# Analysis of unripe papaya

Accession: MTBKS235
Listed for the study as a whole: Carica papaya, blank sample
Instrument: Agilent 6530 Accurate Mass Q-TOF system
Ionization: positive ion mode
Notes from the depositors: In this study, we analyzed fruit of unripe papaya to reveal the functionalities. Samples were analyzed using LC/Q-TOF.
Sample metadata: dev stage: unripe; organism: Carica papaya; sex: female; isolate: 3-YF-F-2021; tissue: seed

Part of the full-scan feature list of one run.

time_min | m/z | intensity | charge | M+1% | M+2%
26.97 | 223.095 | 5.5e3 | - | - | -
27.01 | 127.071 | 8.3e3 | - | - | -
27.02 | 387.177 | 5.4e3 | - | - | -
27.09 | 302.303 | 3.1e4 | 1 | 20 | -
27.22 | 258.276 | 4.5e3 | 1 | 19 | -
27.24 | 327.005 | 1.4e4 | 1 | 11 | 99
27.24 | 330.999 | 4.7e3 | - | - | -
27.55 | 393.282 | 4.7e3 | 1 | 26 | -
27.63 | 107.070 | 9.6e3 | - | - | -
27.65 | 219.193 | 1.8e4 | - | - | -
27.65 | 236.220 | 6.1e3 | - | - | -
27.77 | 520.335 | 3.9e3 | 1 | 34 | -
27.78 | 415.208 | 2.5e4 | 1 | 29 | 6
27.78 | 432.235 | 2.3e4 | 1 | 27 | 6
27.78 | 446.251 | 6.3e3 | 1 | 35 | -
28.00 | 111.116 | 6.9e3 | 1 | 10 | -
28.00 | 478.289 | 4.1e3 | 1 | 26 | -
28.00 | 199.167 | 3.8e3 | - | - | -
28.01 | 129.126 | 1.2e4 | - | - | -
28.12 | 520.336 | 2.1e4 | 1 | 31 | -
28.47 | 415.211 | 6.7e3 | - | - | -
28.49 | 432.236 | 7.1e3 | 1 | 30 | -
28.62 | 69.070 | 4.0e3 | - | - | -
28.63 | 199.167 | 3.3e4 | - | - | -
28.63 | 111.116 | 2.2e4 | 1 | 10 | -
28.63 | 285.152 | 4.6e3 | 1 | 30 | 22
28.64 | 217.177 | 3.7e3 | - | - | -
28.64 | 200.171 | 4.5e3 | - | - | -
28.85 | 239.127 | 6.6e3 | 1 | 16 | -
28.93 | 496.335 | 7.9e3 | - | - | -
28.96 | 231.157 | 1.5e4 | 1 | 13 | -
28.97 | 231.161 | 1.4e4 | 1 | 15 | -
29.05 | 163.130 | 4.9e3 | - | - | -
29.16 | 304.298 | 4.0e4 | 1 | 25 | 3
29.23 | 297.080 | 5.2e3 | 1 | 33 | -
29.24 | 223.062 | 4.3e3 | - | - | -
29.37 | 221.117 | 4.0e3 | - | - | -
29.39 | 330.333 | 1.3e4 | 1 | 22 | -
29.43 | 270.314 | 4.6e3 | - | - | -
29.44 | 515.364 | 5.1e3 | - | - | -
